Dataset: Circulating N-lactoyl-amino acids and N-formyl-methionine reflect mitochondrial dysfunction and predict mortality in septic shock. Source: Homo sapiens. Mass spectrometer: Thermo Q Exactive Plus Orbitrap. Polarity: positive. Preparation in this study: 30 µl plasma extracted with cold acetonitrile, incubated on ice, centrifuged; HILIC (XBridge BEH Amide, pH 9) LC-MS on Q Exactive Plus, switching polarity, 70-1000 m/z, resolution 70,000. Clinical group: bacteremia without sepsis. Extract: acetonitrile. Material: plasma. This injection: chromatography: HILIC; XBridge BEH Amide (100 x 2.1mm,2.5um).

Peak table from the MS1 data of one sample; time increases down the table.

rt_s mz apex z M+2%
415 387.151 3.7e4 - -
415 660.082 3.0e4 - -
416 84.045 4.2e5 - -
416 129.102 3.4e5 - -
416 257.074 2.4e5 - -
416 342.188 2.3e5 - -
416 232.141 1.4e5 - -
416 132.077 1.3e5 - -
416 478.992 7.4e4 - -
416 412.964 6.4e4 - -
416 261.077 6.3e4 - -
416 227.064 6.0e4 - -
416 377.146 5.8e4 - -
416 173.129 5.8e4 - -
416 436.983 5.7e4 - -
416 324.148 5.1e4 - -
416 175.108 4.2e4 - -
416 733.045 4.1e4 - -
416 527.158 3.1e4 - -
416 695.098 2.9e4 - -
418 177.087 7.0e5 - -
418 170.093 6.3e5 1 -
418 359.044 3.9e5 1 -
418 347.122 3.1e5 1 -
418 300.167 2.3e5 - -
418 317.132 2.1e5 - -
418 359.125 2.0e5 1 -
418 353.141 1.7e5 - -
418 389.973 1.3e5 - -
418 323.152 1.2e5 - -
418 277.140 1.1e5 - -
418 281.049 1.1e5 - -
418 430.162 1.0e5 - -
418 333.106 9.4e4 - -
418 263.056 7.8e4 - -
418 403.008 7.5e4 - -
418 501.199 6.2e4 - -
418 368.002 6.1e4 - -
418 392.982 6.0e4 - -
418 263.038 5.7e4 - -
418 223.045 5.2e4 - -
418 283.160 5.0e4 - -
418 330.098 4.7e4 - -
418 334.137 4.6e4 - -
418 320.035 4.5e4 - -
418 339.126 4.4e4 - -
418 211.105 4.1e4 - -
418 268.101 3.7e4 - -
418 353.010 3.6e4 - -
418 336.164 3.3e4 - -
418 85.028 2.9e4 - -
418 277.100 2.6e4 - -
418 397.994 2.5e4 - -
419 381.026 1.7e5 - -
419 262.081 5.9e4 - -
419 259.061 3.5e4 - -
419 572.236 3.4e4 - -
419 528.198 3.2e4 - -
419 239.139 3.0e4 - -
419 471.977 2.9e4 - -
419 266.160 2.5e4 - -
419 305.046 2.5e4 - -
420 169.058 2.7e5 - -
420 224.095 9.1e4 - -
420 155.043 6.0e4 - -
420 151.048 4.0e4 - -
420 261.088 3.9e4 - -
420 393.119 3.5e4 - -
420 260.074 2.7e4 - -
421 247.140 8.5e4 - -
423 291.155 5.7e5 1 -
423 297.175 2.9e5 - -
423 314.183 1.6e5 - -
423 84.081 1.1e5 - -
423 273.144 5.4e4 - -
423 219.134 3.6e4 - -
424 315.071 3.0e5 - -
424 157.074 7.4e4 - -
424 203.053 7.3e4 - -
424 156.070 5.8e4 - -
424 288.088 5.2e4 - -
424 119.082 5.2e4 - -
424 158.081 5.0e4 - -
424 199.069 4.6e4 - -
424 156.082 4.4e4 - -
424 189.124 4.3e4 - -
424 304.162 4.2e4 - -
424 146.093 2.8e4 - -
424 353.130 2.5e4 - -
425 263.013 8.1e5 1 10
425 278.987 4.8e5 1 14
425 243.027 2.2e5 - -
425 284.995 2.1e5 - -
425 178.059 2.1e5 - -
425 306.977 1.2e5 - -
425 230.086 1.1e5 2 -
425 185.032 1.0e5 - -
425 111.075 6.5e4 - -
425 194.033 4.4e4 - -
425 571.069 3.7e4 - -
425 446.136 3.4e4 - -
425 93.045 3.4e4 - -
425 593.051 3.3e4 - -
425 82.053 3.0e4 - -
425 248.152 2.8e4 - -
425 177.124 2.8e4 - -
425 300.969 2.7e4 - -
425 615.033 2.7e4 - -
426 457.169 2.5e5 1 9
426 375.099 7.0e4 - -
426 346.970 3.7e4 - -
426 209.059 3.2e4 - -
426 479.151 2.9e4 - -
426 402.098 2.9e4 - -
426 318.900 2.6e4 - -
426 139.050 2.5e4 - -
428 209.073 2.5e4 - -
429 233.150 2.0e5 - -
429 242.035 1.5e5 - -
429 193.010 1.1e5 - -
429 290.146 2.9e4 - -
430 724.723 7.4e5 2 -
430 109.060 2.8e5 - -
430 226.116 1.6e5 - -
430 182.081 1.3e5 - -
430 225.123 8.2e4 - -
430 242.090 7.1e4 - -
430 735.713 4.0e4 - -
430 80.523 2.7e4 - -
431 204.134 3.0e5 1 -
431 133.061 1.6e5 - -
431 76.039 4.3e4 - -
431 205.097 2.8e4 - -
433 196.010 2.7e5 - -
433 177.999 3.5e4 - -
433 223.075 2.7e4 - -
434 93.065 3.4e5 - -
434 120.066 2.6e5 - -
434 132.102 1.9e5 - -
434 106.050 1.4e5 - -
434 239.002 1.2e5 - -
434 90.055 1.2e5 - -
434 302.135 1.0e5 - -
434 78.046 6.7e4 - -
434 254.975 4.6e4 - -
434 736.216 3.3e4 2 -
434 91.049 2.9e4 - -
434 150.059 2.6e4 - -
435 196.118 7.2e4 - -
435 298.138 3.6e4 - -
435 251.160 2.5e4 - -
437 262.051 3.3e4 - -
438 274.911 4.7e4 - -
439 184.074 6.0e5 1 -
439 104.071 3.4e5 - -
439 232.141 1.9e5 - -
439 206.056 5.7e4 - -
439 429.023 4.0e4 - -
440 494.968 3.8e4 - -
442 304.162 2.8e5 1 -
442 146.926 3.6e4 - -
443 363.148 6.0e4 - -
443 288.167 5.6e4 - -
443 290.146 4.9e4 - -
443 279.155 3.1e4 - -
446 272.172 3.8e4 - -
447 276.156 1.3e5 - -
447 389.985 2.7e4 - -
448 184.920 6.4e4 - -
448 472.986 4.9e4 - -
448 108.056 4.0e4 - -
448 262.140 3.6e4 - -
448 186.996 2.9e4 - -
450 386.124 4.9e4 - -
451 164.074 8.3e5 - -
451 168.946 1.6e5 - -
451 164.921 8.8e4 - -
451 250.949 4.7e4 - -
451 203.139 4.1e4 - -
452 234.918 1.4e5 - -
452 451.005 4.4e4 - -
452 172.108 2.9e4 - -
454 102.055 6.8e5 1 -
454 203.143 5.8e4 - -
454 166.070 4.0e4 - -
454 71.060 2.6e4 - -
455 204.148 8.8e4 - -
456 399.145 1.2e5 1 -
456 165.077 6.4e4 - -
456 158.129 3.5e4 - -
456 244.166 3.0e4 - -
457 132.077 5.8e4 - -
457 268.915 2.7e4 - -
461 226.988 4.5e4 - -
463 144.928 4.6e5 - -
463 361.020 7.4e4 - -
463 142.939 6.2e4 - -
463 250.892 5.9e4 - -
463 457.021 3.7e4 - -
463 258.980 3.0e4 - -
